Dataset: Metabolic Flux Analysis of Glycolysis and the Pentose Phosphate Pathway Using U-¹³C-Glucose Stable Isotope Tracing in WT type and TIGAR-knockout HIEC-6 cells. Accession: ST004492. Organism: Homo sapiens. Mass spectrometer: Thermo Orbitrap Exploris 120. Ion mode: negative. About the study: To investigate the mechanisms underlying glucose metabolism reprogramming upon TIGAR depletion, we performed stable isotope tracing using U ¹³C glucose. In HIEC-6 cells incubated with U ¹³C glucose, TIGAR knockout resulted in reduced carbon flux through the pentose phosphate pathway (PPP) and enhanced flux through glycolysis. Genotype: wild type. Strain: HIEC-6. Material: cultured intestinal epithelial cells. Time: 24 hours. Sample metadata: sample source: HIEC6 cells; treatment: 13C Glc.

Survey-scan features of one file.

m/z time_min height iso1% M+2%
201.8020 3.37 3.4e5 - -
288.0536 3.37 3.1e5 - -
213.0883 3.37 3.0e5 - -
179.0666 3.37 2.8e5 - -
127.8736 3.37 2.7e5 - -
192.0337 3.37 2.2e5 - -
232.9247 3.37 2.0e5 - -
195.0436 3.38 1.2e6 - -
89.0244 3.38 1.2e6 - -
193.9791 3.38 2.5e5 - -
838.0058 3.39 3.3e5 - -
120.0316 3.39 2.0e5 - -
694.6668 3.40 2.8e5 - -
99.9258 3.41 1.9e6 - -
694.0013 3.41 2.0e5 - -
162.8393 3.43 1.8e6 - -
134.8971 3.43 2.6e5 - -
220.0496 3.43 2.0e6 - -
222.0466 3.43 6.8e5 - -
84.0454 3.44 3.4e5 - -
695.9979 3.44 3.3e5 - -
197.8079 3.45 1.2e6 - -
220.0931 3.45 3.7e5 - -
218.1034 3.45 2.4e5 - -
838.6716 3.45 2.3e5 - -
162.8393 3.45 2.0e6 - -
695.3325 3.45 2.7e5 - -
873.3409 3.45 1.9e5 - -
840.0030 3.46 2.0e5 - -
92.9280 3.46 1.4e6 - -
132.8679 3.47 1.2e6 - -
132.9002 3.47 1.2e6 - -
837.0073 3.47 2.8e5 - -
203.0866 3.47 1.3e6 - -
136.8632 3.47 4.2e5 - -
195.9761 3.47 3.9e5 - -
183.0663 3.47 3.5e5 - -
498.9906 3.47 2.9e5 - -
72.9431 3.47 2.5e5 - -
119.0350 3.47 1.9e5 - -
258.1095 3.48 1.9e6 13 10
944.0123 3.48 2.7e5 - -
117.0194 3.48 5.1e5 - -
837.3404 3.48 3.1e5 - -
836.0091 3.48 2.8e5 51 -
378.1422 3.48 2.6e5 - -
146.8668 3.49 4.6e5 - -
73.0295 3.49 3.6e5 - -
179.8602 3.49 2.7e5 - -
163.8367 3.49 2.1e5 - -
97.9313 3.49 2.0e5 - -
320.0624 3.49 2.5e5 - -
89.9697 3.49 2.1e5 - -
697.3297 3.49 2.0e5 - -
142.9729 3.50 5.0e5 - -
98.0247 3.50 4.3e5 - -
70.9461 3.50 3.9e5 - -
132.8864 3.50 3.0e5 - -
164.8442 3.50 2.2e5 - -
92.9280 3.50 1.9e6 - -
192.0336 3.50 1.1e6 16 -
185.0762 3.50 8.4e5 - -
289.0500 3.51 1.3e6 - -
129.0324 3.51 9.7e5 - -
78.9590 3.51 8.0e5 - -
82.9541 3.51 7.6e5 - -
84.0455 3.51 6.8e5 - -
378.1492 3.51 6.1e5 - -
117.0194 3.51 6.0e5 - -
209.9500 3.51 4.4e5 - -
100.9259 3.51 4.3e5 - -
240.0514 3.51 4.0e5 - -
839.0043 3.51 3.6e5 - -
695.3326 3.51 2.9e5 - -
94.9251 3.51 1.7e6 - -
373.1254 3.51 1.5e6 - -
302.0518 3.51 6.6e5 - -
178.8586 3.51 2.5e5 - -
225.0542 3.51 2.4e5 - -
87.9726 3.51 2.3e5 - -
696.6638 3.51 2.2e5 - -
126.0198 3.51 2.1e5 - -
233.7998 3.51 2.1e5 - -
158.0823 3.51 2.0e5 - -
108.9020 3.52 1.6e6 - -
128.8921 3.52 7.6e5 - -
319.0065 3.52 4.0e5 - -
372.1290 3.52 3.7e5 - -
82.0298 3.52 3.7e5 - -
271.0394 3.52 3.6e5 - -
96.9221 3.52 3.3e5 - -
80.9652 3.52 3.2e5 - -
221.0455 3.52 2.6e5 - -
84.9512 3.52 2.3e5 - -
606.8283 3.52 2.3e5 - -
278.9814 3.52 2.1e5 - -
222.0593 3.52 2.1e5 - -
201.0710 3.52 1.4e6 - -
325.0266 3.52 1.4e6 22 34
227.9606 3.52 1.2e6 - -
96.9696 3.52 9.3e5 - -
223.0570 3.52 5.9e5 - -
283.0298 3.52 4.5e5 - -
288.0536 3.52 3.8e5 - -
234.8024 3.52 3.2e5 - -
132.0487 3.52 2.9e5 - -
142.0510 3.52 2.8e5 - -
129.0413 3.52 2.3e5 - -
174.9469 3.52 2.3e5 - -
291.8916 3.52 1.9e5 - -
314.1189 3.52 1.9e5 - -
217.0830 3.53 8.6e5 - -
146.0459 3.53 4.3e5 - -
148.0526 3.53 2.3e5 - -
606.8207 3.53 2.0e5 - -
170.8293 3.53 1.2e6 - -
367.1054 3.53 2.7e5 - -
199.0724 3.53 2.5e5 - -
98.9491 3.53 2.2e5 - -
285.0015 3.53 4.6e5 - -
324.0303 3.53 3.7e5 - -
180.8595 3.54 5.5e5 - -
116.0354 3.54 5.4e5 - -
344.9316 3.54 2.2e5 - -
236.7994 3.54 2.2e5 - -
202.0821 3.54 2.1e5 - -
114.9197 3.54 2.0e5 - -
168.9893 3.55 4.2e5 - -
88.0404 3.55 3.1e5 - -
342.9338 3.55 2.1e5 - -
194.9059 3.55 9.3e5 - -
484.5565 3.55 3.6e5 - -
636.4163 3.55 2.2e5 - -
216.8538 3.56 7.3e5 - -
408.6264 3.56 3.3e5 - -
165.8333 3.56 3.3e5 - -
163.8364 3.56 3.0e5 - -
856.2159 3.56 2.4e5 - -
197.8078 3.56 1.9e6 - -
199.8050 3.56 1.1e6 - -
180.8595 3.56 6.9e5 - -
138.8901 3.56 6.0e5 - -
632.4216 3.56 5.6e5 - -
482.5591 3.56 5.5e5 - -
112.8972 3.56 3.9e5 - -
164.0717 3.56 3.7e5 - -
1010.0728 3.56 3.1e5 - -
114.0561 3.56 2.8e5 - -
406.6294 3.56 2.7e5 - -
176.8594 3.56 2.7e5 - -
854.2185 3.56 2.1e5 - -
260.7613 3.57 1.1e6 - -
704.3568 3.57 7.2e5 - -
330.6997 3.57 6.8e5 - -
708.3515 3.57 6.5e5 - -
630.4242 3.57 5.7e5 - -
177.8600 3.57 5.5e5 - -
174.8609 3.57 4.8e5 - -
1008.0758 3.57 4.7e5 - -
628.4271 3.57 3.9e5 - -
155.8656 3.57 3.7e5 - -
182.8616 3.57 3.5e5 - -
348.9326 3.57 3.4e5 - -
229.1346 3.57 3.3e5 - -
778.2892 3.57 3.0e5 48 -
346.9316 3.57 2.1e5 - -
816.2549 3.57 2.0e5 - -
258.7642 3.57 1.6e6 - -
256.7671 3.57 1.2e6 - -
332.6969 3.57 1.2e6 - -
112.8961 3.57 8.3e5 - -
706.3541 3.57 8.2e5 - -
1004.0812 3.57 8.2e5 22 82
1002.0839 3.57 7.0e5 - -
178.8588 3.57 5.8e5 - -
1000.0870 3.57 4.4e5 - -
702.3595 3.57 4.3e5 - -
170.8333 3.57 4.3e5 - -
634.4189 3.57 4.0e5 - -
818.2518 3.57 3.1e5 - -
710.3487 3.57 3.0e5 - -
201.8020 3.57 2.9e5 - -
182.8566 3.57 2.7e5 - -
819.2502 3.57 2.7e5 - -
209.1547 3.57 2.3e5 - -
410.6239 3.57 1.9e5 - -
195.8108 3.58 1.4e6 - -
130.0874 3.58 1.3e6 - -
334.6940 3.58 1.0e6 - -
556.4916 3.58 5.9e5 - -
153.8686 3.58 5.7e5 - -
558.4889 3.58 5.2e5 - -
480.5620 3.58 4.6e5 - -
336.6914 3.58 4.5e5 - -
780.2868 3.58 4.2e5 50 84
554.4944 3.58 3.7e5 - -
179.8601 3.58 3.1e5 - -
817.2528 3.58 3.0e5 - -
560.4861 3.58 2.7e5 - -
262.7588 3.58 2.6e5 - -
